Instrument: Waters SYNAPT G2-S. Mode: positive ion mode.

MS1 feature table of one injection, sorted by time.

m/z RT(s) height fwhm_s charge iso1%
399.200 374 1.6e3 24 - -
279.210 374 1.5e3 37 - -
231.138 374 1.5e3 17 - -
303.157 374 1.3e3 58 - -
281.172 378 2.4e3 32 - -
165.070 378 2.1e3 20 - -
251.179 378 1.8e3 20 - -
161.097 378 1.4e3 42 - -
171.117 378 1.4e3 66 - -
177.128 378 1.3e3 90 - -
189.128 378 8.1e2 71 - -
201.090 378 7.8e2 49 - -
297.129 383 2.3e3 12 - -
322.200 383 1.8e3 24 - -
493.166 383 1.7e3 32 - -
263.126 383 1.4e3 37 - -
203.143 383 1.2e3 78 - -
297.183 383 1.1e3 32 - -
283.152 386 2.3e3 20 - -
137.060 386 1.5e3 34 - -
399.162 386 1.2e3 29 - -
634.357 386 9.4e2 29 - -
163.112 386 9.0e2 91 - -
313.180 386 8.2e2 37 - -
173.097 386 7.7e2 61 - -
351.178 386 6.6e2 64 - -
451.158 391 2.4e3 32 - -
155.086 391 2.2e3 29 - -
263.163 391 2.2e3 37 - -
481.204 391 1.9e3 49 - -
115.055 391 1.8e3 53 - -
147.080 391 1.6e3 22 - -
205.122 391 1.2e3 53 - -
135.081 391 1.2e3 61 - -
187.112 391 1.2e3 57 - -
349.199 391 1.2e3 54 - -
142.077 391 1.2e3 41 - -
249.147 391 1.0e3 41 - -
425.177 391 1.0e3 54 - -
177.164 391 7.7e2 57 - -
217.032 395 2.2e3 41 - -
289.216 395 1.6e3 25 - -
319.151 395 1.4e3 44 - -
353.156 395 1.1e3 29 - -
279.093 395 1.0e3 122 - -
307.152 395 8.6e2 69 - -
291.157 395 7.7e2 41 - -
213.089 395 6.2e2 17 - -
450.215 400 2.4e3 16 - -
163.076 400 2.3e3 17 - -
428.278 400 1.6e3 17 - -
109.102 400 1.6e3 49 - -
479.180 400 7.0e2 54 - -
339.177 400 6.9e2 61 - -
289.179 403 2.2e3 32 - -
147.117 403 2.2e3 57 - -
215.106 403 1.6e3 54 - -
193.123 403 1.6e3 61 - -
307.189 403 1.6e3 20 - -
149.133 403 1.5e3 71 - -
283.169 403 1.1e3 37 - -
429.208 403 1.1e3 42 - -
217.086 403 7.7e2 41 - -
319.226 403 5.7e2 53 - -
521.197 407 2.4e3 25 - -
118.066 407 2.3e3 53 - -
247.169 407 2.2e3 49 - -
321.167 407 2.2e3 24 - -
259.169 407 2.2e3 20 - -
465.210 407 2.1e3 16 - -
261.184 407 2.1e3 16 - -
128.062 407 2.1e3 58 - -
173.133 407 1.9e3 53 - -
354.134 407 1.8e3 20 - -
443.188 407 1.8e3 32 - -
119.086 407 1.7e3 83 - -
281.226 407 1.7e3 42 - -
309.166 407 1.4e3 24 - -
273.184 407 1.4e3 24 - -
175.148 407 1.3e3 64 - -
207.138 407 1.3e3 34 - -
249.185 407 1.1e3 29 - -
203.107 407 1.1e3 34 - -
371.258 407 1.1e3 37 - -
229.158 407 9.9e2 46 - -
247.132 407 9.4e2 24 - -
531.256 407 9.2e2 42 - -
501.208 407 8.3e2 42 - -
493.241 407 8.1e2 49 - -
339.268 412 1.9e3 29 - -
495.221 412 1.8e3 20 - -
509.235 412 1.6e3 41 - -
425.212 412 1.3e3 37 - -
195.138 412 1.3e3 32 - -
393.223 412 9.2e2 69 - -
521.271 412 8.8e2 25 - -
469.198 412 8.5e2 40 - -
347.184 412 7.6e2 57 - -
519.255 412 6.4e2 40 - -
323.183 415 1.2e3 79 - -
